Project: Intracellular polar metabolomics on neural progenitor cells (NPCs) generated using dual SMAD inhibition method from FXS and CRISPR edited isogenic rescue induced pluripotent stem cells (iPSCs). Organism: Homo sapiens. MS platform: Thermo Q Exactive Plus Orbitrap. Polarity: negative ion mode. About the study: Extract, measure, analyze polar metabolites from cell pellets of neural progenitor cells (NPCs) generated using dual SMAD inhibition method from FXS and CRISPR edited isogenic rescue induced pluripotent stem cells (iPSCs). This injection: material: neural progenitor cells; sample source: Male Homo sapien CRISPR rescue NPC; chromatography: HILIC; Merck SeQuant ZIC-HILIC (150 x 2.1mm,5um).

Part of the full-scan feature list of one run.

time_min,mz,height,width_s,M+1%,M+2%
5.33,188.093,1.4e5,49,-,-
5.33,213.078,1.4e5,37,-,-
5.33,117.045,1.4e5,11,-,-
5.33,172.070,1.4e5,14,-,-
5.33,172.051,1.3e5,13,-,-
5.33,187.073,1.3e5,10,-,-
5.33,180.077,1.3e5,13,-,-
5.33,84.019,1.3e5,9,-,-
5.33,106.036,1.3e5,7,-,-
5.33,187.098,1.2e5,20,-,-
5.33,97.003,1.2e5,13,-,-
5.33,144.019,1.2e5,14,-,-
5.33,197.082,1.2e5,11,-,-
5.33,217.072,1.2e5,37,-,-
5.33,175.024,1.2e5,20,-,-
5.33,95.060,1.1e5,20,-,-
5.33,115.029,1.1e5,16,-,-
5.33,219.088,1.1e5,13,-,-
5.33,190.061,1.1e5,10,-,-
5.33,155.045,1.1e5,22,-,-
5.33,165.041,1.1e5,7,-,-
5.33,267.100,1.1e5,12,-,-
5.33,207.088,1.0e5,7,-,-
5.33,154.061,1.0e5,17,-,-
5.33,269.116,1.0e5,10,7,-
5.33,93.044,1.0e5,9,-,-
5.33,178.072,1.0e5,23,-,-
5.33,189.041,9.9e4,14,-,-
5.33,206.068,9.8e4,13,-,-
5.33,100.984,9.3e4,65,-,-
5.33,216.052,9.3e4,6,-,-
5.33,131.060,8.9e4,7,-,-
5.33,125.071,8.5e4,11,-,-
5.33,215.057,8.1e4,7,-,-
5.33,214.109,7.9e4,6,-,-
5.33,270.111,7.5e4,6,-,-
5.33,294.111,7.4e4,10,-,-
5.33,153.066,7.4e4,14,-,-
5.33,181.050,7.2e4,20,-,-
5.33,244.120,6.8e4,6,-,-
5.35,314.931,1.2e5,12,-,-
5.35,215.093,1.0e5,13,-,-
5.35,315.928,7.7e4,11,-,-
5.37,172.969,1.0e5,7,-,-
5.38,322.069,3.8e5,7,10,-
5.40,209.948,3.0e5,10,-,-
5.40,567.012,1.1e5,7,32,-
5.42,489.034,5.2e5,6,23,13
5.42,136.039,1.0e5,90,-,-
5.44,114.935,9.5e4,10,-,-
5.44,136.014,7.1e4,6,-,-
5.44,111.044,6.8e4,7,-,-
5.45,338.043,7.1e4,10,-,-
5.47,188.093,1.1e5,9,-,-
5.47,139.039,9.7e4,59,-,-
5.47,138.055,7.5e4,26,-,-
5.49,217.083,4.9e5,16,-,-
5.49,196.072,3.4e5,13,-,-
5.49,115.014,2.1e5,6,-,-
5.49,98.035,1.3e5,6,-,-
5.49,108.032,1.2e5,7,-,-
5.49,79.029,1.1e5,7,-,-
5.49,93.044,1.0e5,6,-,-
5.49,94.971,9.9e4,24,-,-
5.49,123.030,9.2e4,6,-,-
5.49,84.019,8.9e4,6,-,-
5.49,103.002,8.0e4,16,-,-
5.49,134.016,7.8e4,14,-,-
5.49,143.070,7.7e4,13,-,-
5.49,236.971,7.3e4,4,-,-
5.49,110.071,6.5e4,7,-,-
5.50,237.052,1.6e5,9,-,-
5.52,152.034,8.1e4,13,-,-
5.52,237.056,2.0e5,8,-,-
5.54,455.182,6.3e5,13,19,-
5.54,337.017,8.1e4,11,-,-
5.54,155.009,7.0e4,8,-,-
5.56,106.979,3.4e5,4,-,-
5.56,236.977,2.1e5,13,-,-
5.56,79.953,1.6e5,11,-,-
5.56,237.130,1.6e5,16,-,-
5.56,293.049,1.0e5,20,-,-
5.56,154.086,6.7e4,6,-,-
5.57,237.207,2.8e5,14,-,-
5.57,275.048,1.3e5,24,-,-
5.59,579.208,3.8e5,25,-,-
5.59,235.076,3.4e5,10,-,-
5.59,237.071,2.5e5,13,-,-
5.59,236.973,2.5e5,14,-,-
5.59,434.171,1.9e5,12,-,-
5.59,137.023,1.2e5,287,-,-
5.59,128.029,1.0e5,6,-,-
5.59,94.976,9.7e4,8,-,-
5.59,171.077,9.5e4,27,-,-
5.59,97.181,8.0e4,8,-,-
5.61,93.033,5.8e5,11,-,-
5.61,174.022,1.1e5,10,-,-
5.61,179.034,9.8e4,10,-,-
5.61,117.054,7.8e4,7,-,-
5.61,427.103,2.0e5,18,-,-
5.61,277.071,7.8e4,20,-,-
5.63,133.051,6.2e5,8,-,-
5.63,144.065,1.4e5,44,-,-
5.63,185.111,1.0e5,67,-,-
5.63,154.959,8.9e4,50,-,-
5.64,269.116,1.3e5,18,-,-
5.64,264.100,1.0e5,8,-,-
5.66,448.179,2.7e5,32,27,-
5.66,237.209,2.5e5,11,-,-
5.66,504.188,1.3e5,25,-,-
5.66,126.904,9.2e4,13,-,-
5.66,149.993,7.4e4,8,-,-
5.66,111.044,6.7e4,16,-,-
5.66,513.146,4.1e5,20,25,22
5.68,79.955,5.7e5,11,-,-
5.68,97.028,5.0e5,89,-,-
5.68,140.045,1.2e5,7,-,-
5.68,189.003,9.4e4,14,-,-
5.68,172.969,7.1e4,13,-,-
5.68,691.124,6.7e4,24,-,-
5.68,97.003,6.4e4,7,-,-
5.69,481.161,6.7e4,26,-,-
5.70,213.089,6.3e5,6,-,-
5.70,162.066,6.2e5,27,-,-
5.70,202.073,6.1e5,6,-,-
5.70,187.062,6.0e5,8,-,-
5.70,160.051,5.0e5,6,-,-
5.70,210.078,4.7e5,23,-,-
5.70,214.073,4.7e5,6,-,-
5.70,119.024,4.7e5,8,-,-
5.70,201.078,4.4e5,6,-,-
5.70,133.040,4.3e5,8,-,-
5.70,156.056,4.0e5,6,-,-
5.70,190.073,3.9e5,10,-,-
5.70,183.067,3.9e5,8,-,-
5.70,225.089,3.8e5,3,-,-
5.70,89.013,3.5e5,6,-,-
5.70,185.082,3.4e5,7,-,-
5.70,188.057,3.4e5,7,-,-
5.70,200.093,3.3e5,6,-,-
5.70,135.030,3.1e5,21,-,-
5.70,228.089,3.1e5,3,-,-
5.70,158.071,3.1e5,6,-,-
5.70,196.062,3.0e5,6,-,-
5.70,119.060,2.9e5,26,-,-
5.70,162.077,2.9e5,7,-,-
5.70,155.035,2.9e5,4,-,-
5.70,158.035,2.6e5,6,-,-
5.70,140.985,2.6e5,21,-,-
5.70,205.073,2.5e5,7,-,-
5.70,237.068,2.4e5,8,-,-
5.70,169.051,2.4e5,6,-,-
5.70,230.104,2.4e5,3,-,-
5.70,203.093,2.4e5,26,-,-
5.70,176.082,2.3e5,6,-,-
5.70,166.061,2.3e5,23,-,-
5.70,211.073,2.3e5,30,-,-
5.70,142.040,2.3e5,6,-,-
5.70,255.100,2.2e5,3,-,-
5.70,213.077,2.2e5,6,-,-
5.70,241.084,2.2e5,6,-,-
5.70,147.055,2.1e5,6,-,-
5.70,172.051,2.1e5,6,-,-
5.70,170.046,2.0e5,8,-,-
5.70,243.099,1.9e5,3,-,-
5.70,237.118,1.9e5,11,-,-
5.70,232.084,1.8e5,3,-,-
5.70,185.046,1.7e5,6,-,-
5.70,188.093,1.7e5,7,-,-
5.70,218.104,1.7e5,21,-,-
5.70,252.100,1.6e5,4,-,-
5.70,151.061,1.6e5,21,-,-
5.70,95.060,1.3e5,10,-,-
5.70,227.104,1.3e5,4,-,-
5.70,253.086,1.3e5,4,-,-
5.70,226.110,1.3e5,3,-,-
5.70,251.105,1.2e5,7,-,-
5.70,128.029,1.2e5,7,-,-
5.70,222.078,1.2e5,14,-,-
5.70,190.061,1.1e5,13,-,-
5.70,249.089,1.1e5,3,-,-
5.70,137.046,1.1e5,6,-,-
5.70,401.161,1.0e5,4,-,-
5.70,430.187,1.0e5,14,-,-
5.70,282.111,9.8e4,10,-,-
5.70,375.145,9.6e4,7,-,-
5.70,454.188,9.5e4,10,-,-
5.70,266.116,9.5e4,7,-,-
5.70,242.068,9.3e4,3,-,-
5.70,246.099,9.2e4,28,-,-
5.70,136.014,8.7e4,10,-,-
5.70,226.084,8.7e4,4,-,-
5.70,415.177,8.7e4,6,-,-
5.70,417.155,8.7e4,18,-,-
5.70,250.085,8.3e4,4,-,-
5.70,265.085,8.3e4,4,-,-
5.70,431.172,8.3e4,16,-,-
5.70,458.183,8.0e4,10,-,-
5.70,278.116,7.5e4,14,-,-
5.70,427.176,6.5e4,4,-,-
